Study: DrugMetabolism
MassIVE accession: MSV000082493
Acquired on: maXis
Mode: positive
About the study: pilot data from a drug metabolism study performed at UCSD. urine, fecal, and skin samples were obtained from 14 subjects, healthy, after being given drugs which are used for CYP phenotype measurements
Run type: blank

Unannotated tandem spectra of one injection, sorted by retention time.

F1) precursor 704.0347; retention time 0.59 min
337.099 [5]
365.138 [3]
388.875 [3]
407.027 [3]
409.062 [4]
460.887 [2]
509.040 [2]
517.995 [4]
522.820 [2]
530.513 [2]
558.017 [4]
602.025 [6]
602.795 [3]
613.448 [2]
621.998 [4]
644.012 [100]
645.009 [20]
646.003 [2]

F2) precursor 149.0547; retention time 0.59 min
84.953 [5]
88.078 [9]
105.028 [15]
119.939 [5]
121.061 [5]
130.008 [7]
130.949 [6]
130.968 [6]
131.997 [4]
149.058 [100]

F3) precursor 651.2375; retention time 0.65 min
337.104 [100]
338.100 [8]
338.120 [13]
339.113 [4]
392.934 [4]
400.456 [5]
407.054 [6]
438.837 [4]
449.806 [6]
490.829 [7]
510.775 [6]
529.107 [4]
545.811 [6]
555.181 [5]
570.815 [4]
622.034 [11]

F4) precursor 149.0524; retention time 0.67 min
102.964 [35]
105.029 [89]
105.927 [39]
107.049 [44]
132.000 [100]
139.010 [46]

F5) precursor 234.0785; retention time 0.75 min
113.937 [71]
194.945 [71]
205.967 [53]
209.949 [73]
210.949 [100]
213.920 [33]
234.078 [76]

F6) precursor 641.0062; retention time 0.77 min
390.876 [35]
394.367 [28]
455.990 [27]
489.089 [27]
516.294 [28]
529.834 [35]
543.003 [23]
569.925 [39]
580.150 [23]
602.010 [52]
622.073 [44]
623.059 [23]
641.012 [100]

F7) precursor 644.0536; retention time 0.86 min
298.990 [15]
366.115 [18]
403.891 [16]
456.024 [15]
477.277 [25]
492.930 [16]
501.995 [16]
506.972 [25]
513.818 [30]
538.056 [29]
546.818 [20]
561.011 [16]
582.838 [17]
584.938 [15]
598.784 [18]
623.001 [18]
637.964 [18]
641.002 [100]

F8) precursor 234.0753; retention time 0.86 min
111.078 [41]
194.952 [100]
229.986 [41]

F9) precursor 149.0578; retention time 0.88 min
105.028 [18]
106.036 [8]
126.991 [10]
128.018 [6]
149.056 [100]

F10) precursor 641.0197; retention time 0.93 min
197.009 [89]
254.921 [56]
337.110 [53]
443.897 [86]
450.785 [58]
502.046 [100]
550.980 [72]
551.771 [47]
554.512 [72]
559.014 [50]
602.023 [92]

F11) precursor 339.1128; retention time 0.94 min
337.104 [100]
339.110 [12]

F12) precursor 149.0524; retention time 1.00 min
105.030 [12]
106.032 [6]
131.999 [6]
133.982 [5]
149.055 [100]

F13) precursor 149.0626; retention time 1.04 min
105.028 [100]
106.961 [19]
120.976 [20]
140.163 [20]

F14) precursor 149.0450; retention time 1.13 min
105.030 [100]
110.008 [60]
142.980 [49]

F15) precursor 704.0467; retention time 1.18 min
181.082 [3]
200.887 [3]
356.933 [5]
497.788 [3]
522.933 [3]
538.673 [4]
560.774 [3]
568.746 [3]
589.741 [2]
597.887 [4]
621.988 [4]
643.884 [3]
644.010 [100]
645.007 [19]
645.054 [5]
646.011 [5]
684.684 [3]
697.991 [3]

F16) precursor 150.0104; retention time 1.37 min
122.014 [55]
130.969 [59]
131.927 [69]
132.007 [100]
146.031 [83]

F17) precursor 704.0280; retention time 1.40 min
191.961 [2]
337.112 [2]
338.874 [2]
365.136 [5]
370.019 [3]
388.853 [2]
390.940 [3]
428.864 [2]
435.973 [3]
544.815 [2]
554.845 [2]
566.727 [5]
597.278 [3]
622.031 [4]
628.098 [2]
644.011 [100]
644.638 [2]
645.017 [18]

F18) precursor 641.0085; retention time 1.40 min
226.982 [21]
311.995 [28]
325.881 [24]
332.863 [18]
401.934 [26]
416.948 [16]
456.847 [23]
487.886 [22]
491.803 [19]
493.859 [20]
506.753 [22]
507.902 [22]
535.050 [17]
540.013 [22]
570.850 [26]
576.888 [23]
602.021 [100]
641.004 [51]

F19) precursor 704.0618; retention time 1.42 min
80.942 [3]
83.016 [6]
218.885 [5]
309.016 [5]
337.102 [3]
461.816 [4]
486.865 [5]
532.813 [3]
542.797 [6]
547.943 [6]
558.042 [5]
581.750 [3]
595.295 [4]
644.010 [100]
644.925 [4]
645.002 [12]
646.022 [13]
679.976 [3]

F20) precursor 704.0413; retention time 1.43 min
84.907 [9]
407.052 [4]
490.802 [4]
517.000 [4]
537.845 [4]
564.135 [4]
571.857 [3]
580.585 [4]
582.025 [3]
604.821 [3]
622.016 [3]
641.006 [8]
643.484 [3]
644.009 [100]
644.987 [5]
645.028 [19]
645.346 [4]
702.207 [3]

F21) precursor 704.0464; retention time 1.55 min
338.108 [3]
368.993 [3]
370.008 [4]
437.941 [3]
445.040 [4]
476.684 [3]
567.901 [3]
590.816 [3]
598.344 [4]
622.026 [4]
626.963 [4]
644.011 [100]
645.014 [27]
646.011 [3]
685.965 [3]

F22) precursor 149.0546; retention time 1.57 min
96.993 [4]
105.027 [7]
130.954 [6]
131.928 [5]
145.987 [7]
146.027 [4]
149.057 [100]

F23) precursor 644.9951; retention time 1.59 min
284.955 [68]
337.124 [74]
383.909 [58]
410.798 [68]
430.354 [61]
465.509 [65]
494.875 [55]
500.791 [65]
501.306 [74]
514.443 [55]
539.997 [87]
579.794 [61]
581.423 [81]
581.747 [84]
586.926 [84]
602.029 [100]
603.924 [77]
641.502 [97]

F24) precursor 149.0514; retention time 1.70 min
105.033 [48]
130.005 [37]
132.000 [100]

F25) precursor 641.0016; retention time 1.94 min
134.996 [56]
233.104 [60]
312.888 [53]
332.149 [49]
337.100 [56]
342.240 [44]
374.875 [63]
462.915 [53]
492.976 [51]
513.928 [58]
516.470 [44]
519.996 [56]
527.328 [70]
557.768 [47]
566.739 [37]
603.039 [79]
631.517 [65]
641.009 [100]

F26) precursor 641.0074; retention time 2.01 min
83.017 [43]
257.006 [68]
289.962 [36]
339.826 [34]
438.836 [34]
475.988 [38]
489.960 [74]
520.821 [57]
553.358 [55]
560.695 [60]
562.021 [36]
572.833 [57]
576.841 [34]
582.859 [38]
602.038 [100]
641.003 [55]

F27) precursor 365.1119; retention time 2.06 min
231.050 [100]
231.951 [74]
284.906 [91]
315.181 [70]
340.907 [87]
343.883 [74]

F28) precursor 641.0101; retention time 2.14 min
439.979 [37]
449.862 [36]
461.874 [33]
465.768 [28]
471.206 [22]
484.860 [21]
497.914 [26]
501.991 [35]
517.791 [28]
518.048 [44]
521.073 [32]
542.929 [21]
555.946 [33]
570.793 [38]
599.082 [41]
602.013 [59]
628.770 [22]
641.001 [100]

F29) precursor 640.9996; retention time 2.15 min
331.925 [60]
365.133 [71]
370.959 [60]
452.797 [63]
462.756 [57]
475.932 [57]
489.289 [91]
498.839 [54]
509.101 [60]
511.852 [100]
517.997 [63]
522.804 [60]
527.436 [77]
535.922 [71]
602.002 [89]
607.888 [91]
622.038 [91]
640.993 [57]

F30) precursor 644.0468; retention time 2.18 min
83.017 [26]
297.039 [15]
308.272 [17]
311.130 [13]
344.915 [15]
391.920 [20]
427.834 [14]
456.234 [12]
474.358 [18]
539.745 [18]
546.426 [15]
549.409 [15]
552.304 [25]
556.764 [18]
602.025 [63]
603.037 [12]
641.003 [100]
641.988 [15]

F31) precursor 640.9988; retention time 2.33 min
120.077 [32]
149.060 [28]
338.100 [28]
352.935 [27]
361.888 [22]
416.932 [29]
461.128 [23]
472.441 [21]
521.213 [20]
530.294 [25]
536.999 [30]
547.149 [22]
568.126 [36]
602.014 [53]
603.014 [45]
604.025 [30]
622.022 [27]
641.000 [100]

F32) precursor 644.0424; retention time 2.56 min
83.015 [27]
341.020 [26]
368.922 [23]
412.818 [22]
423.511 [32]
424.138 [37]
428.856 [28]
444.350 [24]
492.833 [23]
501.322 [22]
502.414 [32]
506.898 [27]
550.694 [24]
564.479 [27]
582.022 [37]
602.026 [55]
641.005 [100]
641.207 [27]

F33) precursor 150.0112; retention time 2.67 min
89.054 [47]
105.029 [19]
128.020 [17]
128.980 [19]
150.012 [100]

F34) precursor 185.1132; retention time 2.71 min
79.017 [6]
113.960 [6]
117.986 [4]
132.964 [5]
135.943 [5]
141.957 [8]
142.982 [5]
143.056 [8]
143.990 [6]
144.956 [8]
145.100 [6]
145.951 [5]
154.023 [8]
159.975 [7]
163.000 [15]
163.113 [20]
185.114 [100]

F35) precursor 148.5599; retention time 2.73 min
130.085 [100]
131.996 [90]

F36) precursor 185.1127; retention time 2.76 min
125.953 [6]
125.980 [9]
127.092 [5]
130.968 [7]
130.996 [6]
135.942 [6]
141.953 [7]
144.994 [8]
145.083 [6]
160.926 [6]
160.970 [7]
161.971 [5]
162.006 [6]
163.110 [11]
167.072 [8]
174.981 [7]
185.111 [100]

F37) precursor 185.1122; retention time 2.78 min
85.042 [11]
93.030 [5]
116.986 [7]
117.973 [8]
142.983 [10]
160.969 [13]
162.001 [6]
162.028 [8]
162.987 [9]
163.113 [15]
163.938 [14]
164.109 [6]
176.986 [7]
179.960 [7]
181.125 [13]
185.115 [100]

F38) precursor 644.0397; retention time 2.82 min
318.825 [18]
343.053 [15]
399.938 [27]
518.850 [14]
529.825 [15]
531.046 [19]
538.991 [15]
539.905 [18]
544.896 [18]
551.076 [16]
551.691 [16]
602.025 [24]
603.694 [16]
615.789 [16]
634.644 [20]
641.002 [100]
641.283 [22]
641.996 [18]

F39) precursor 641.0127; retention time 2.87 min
115.032 [28]
149.019 [32]
205.029 [50]
310.138 [29]
312.019 [43]
337.117 [28]
349.835 [38]
380.961 [28]
393.964 [30]
413.876 [42]
491.822 [28]
499.982 [36]
505.530 [34]
510.598 [36]
510.986 [34]
582.012 [28]
590.043 [28]
602.026 [100]

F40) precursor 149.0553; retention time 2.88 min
105.031 [18]
105.959 [6]
115.019 [6]
122.030 [5]
132.004 [8]
149.056 [100]

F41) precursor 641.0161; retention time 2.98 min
263.038 [84]
323.198 [100]
365.139 [55]
435.993 [50]
467.459 [82]
495.808 [53]
516.503 [63]
517.036 [71]
518.972 [45]
523.025 [45]
528.831 [55]
539.978 [74]
554.829 [53]
555.535 [89]
565.794 [61]
583.009 [50]
596.752 [45]
602.019 [58]

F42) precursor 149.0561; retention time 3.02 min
90.898 [5]
105.029 [11]
130.005 [6]
131.089 [6]
149.058 [100]

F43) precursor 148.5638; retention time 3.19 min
96.992 [66]
125.972 [100]
131.924 [83]

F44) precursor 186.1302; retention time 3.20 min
75.022 [15]
77.000 [4]
111.041 [6]
127.091 [23]
139.109 [5]
143.997 [5]
145.071 [6]
162.999 [6]
163.114 [100]
163.948 [14]
164.112 [5]
177.050 [6]
179.950 [5]
180.002 [5]
181.125 [45]
181.949 [9]
182.129 [11]
186.129 [38]

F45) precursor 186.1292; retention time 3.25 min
75.020 [20]
79.015 [9]
89.043 [9]
95.014 [6]
118.939 [8]
125.095 [7]
127.094 [20]
128.097 [9]
145.105 [38]
145.921 [10]
146.095 [8]
163.003 [22]
163.114 [100]
164.116 [38]
179.955 [7]
181.122 [22]
181.981 [10]
186.131 [56]

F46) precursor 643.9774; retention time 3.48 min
136.926 [28]
190.971 [28]
311.022 [29]
353.904 [24]
363.449 [29]
386.365 [26]
445.095 [24]
536.960 [27]
539.040 [44]
557.995 [29]
567.104 [38]
569.921 [27]
587.196 [38]
602.023 [100]
603.082 [37]
628.087 [32]
641.012 [68]
641.501 [45]

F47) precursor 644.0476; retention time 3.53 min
257.003 [29]
265.174 [34]
304.026 [41]
337.103 [29]
352.912 [24]
398.413 [22]
402.489 [23]
403.976 [34]
412.053 [30]
454.993 [25]
476.038 [34]
488.909 [26]
496.037 [20]
536.057 [40]
564.916 [25]
582.016 [43]
602.025 [100]
640.999 [31]

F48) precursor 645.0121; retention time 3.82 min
83.017 [63]
158.999 [46]
229.082 [59]
237.016 [76]
285.056 [50]
418.146 [46]
440.453 [56]
482.089 [54]
485.133 [67]
492.974 [56]
497.011 [54]
513.942 [50]
532.052 [52]
538.743 [48]
547.454 [56]
553.121 [61]
603.015 [52]
623.034 [100]

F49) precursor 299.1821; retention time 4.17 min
97.090 [7]
102.099 [4]
153.035 [5]
159.112 [5]
191.952 [8]
194.075 [4]
229.094 [9]
253.174 [5]
256.987 [4]
263.209 [4]
284.298 [10]
293.133 [4]
297.143 [5]
297.218 [4]
297.244 [5]
299.181 [100]

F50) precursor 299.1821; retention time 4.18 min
117.993 [9]
163.095 [11]
202.072 [10]
253.171 [5]
268.249 [9]
285.909 [12]
296.054 [6]
297.300 [6]
299.186 [100]

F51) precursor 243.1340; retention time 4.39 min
136.946 [6]
148.941 [8]
151.973 [5]
215.027 [8]
216.967 [6]
232.927 [10]
237.040 [5]
243.135 [100]

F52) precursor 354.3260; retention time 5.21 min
103.071 [6]
111.113 [8]
113.025 [8]
139.149 [8]
147.081 [9]
211.059 [6]
234.114 [6]
295.280 [11]
310.318 [12]
313.296 [23]
314.290 [6]
331.302 [100]
332.302 [25]
333.071 [6]
333.266 [6]
338.372 [8]
349.312 [17]
354.324 [42]

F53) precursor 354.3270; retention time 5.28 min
101.031 [9]
107.049 [8]
111.115 [9]
131.086 [15]
147.082 [16]
193.077 [7]
231.212 [12]
253.284 [8]
262.225 [10]
305.970 [10]
313.291 [10]
314.289 [9]
315.088 [10]
331.302 [100]
332.316 [29]
333.302 [9]
349.355 [9]
349.852 [8]

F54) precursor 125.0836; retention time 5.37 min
83.053 [100]
123.571 [63]

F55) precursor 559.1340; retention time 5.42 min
169.014 [2]
183.939 [2]
223.062 [8]
224.068 [3]
225.062 [3]
296.025 [2]
297.079 [2]
334.079 [2]
335.227 [3]
355.058 [4]
357.069 [4]
373.094 [5]
377.057 [3]
494.054 [3]
509.399 [2]
539.685 [2]
557.363 [3]
559.133 [100]

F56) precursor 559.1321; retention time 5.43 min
223.059 [1]
225.059 [1]
226.059 [1]
243.122 [1]
281.044 [1]
284.994 [1]
298.082 [1]
299.063 [1]
320.140 [1]
342.771 [1]
356.065 [1]
357.050 [1]
371.122 [1]
373.103 [4]
374.101 [1]
475.875 [1]
480.398 [1]
559.131 [100]

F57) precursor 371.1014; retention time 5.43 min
91.052 [21]
169.034 [9]
266.959 [8]
266.994 [6]
267.019 [8]
267.991 [7]
278.983 [11]
281.054 [22]
285.009 [100]
286.007 [17]
287.010 [7]
299.059 [29]
307.996 [10]
355.028 [12]
355.066 [79]
356.075 [30]
357.059 [23]
371.101 [21]

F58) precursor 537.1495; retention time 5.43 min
223.062 [57]
224.062 [7]
225.056 [10]
265.021 [6]
281.054 [10]
285.008 [35]
297.086 [12]
299.061 [14]
299.101 [7]
301.054 [14]
355.070 [96]
356.072 [31]
357.062 [18]
359.065 [8]
371.102 [100]
372.100 [22]
373.094 [15]
504.115 [8]

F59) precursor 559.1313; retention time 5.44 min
139.073 [1]
158.953 [1]
223.068 [2]
224.058 [2]
225.068 [2]
270.985 [1]
272.970 [1]
287.139 [1]
301.063 [2]
355.066 [1]
357.040 [1]
371.098 [2]
372.105 [4]
373.103 [3]
374.100 [1]
475.866 [1]
557.277 [1]
559.131 [100]

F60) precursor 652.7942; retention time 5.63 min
99.075 [4]
108.083 [16]
117.087 [4]
137.104 [6]
186.124 [5]
196.138 [5]
215.114 [4]
243.150 [6]
273.188 [5]
285.814 [5]
319.222 [4]
337.104 [100]
338.103 [15]
366.910 [4]
375.935 [4]
562.090 [5]
605.376 [5]
613.770 [4]
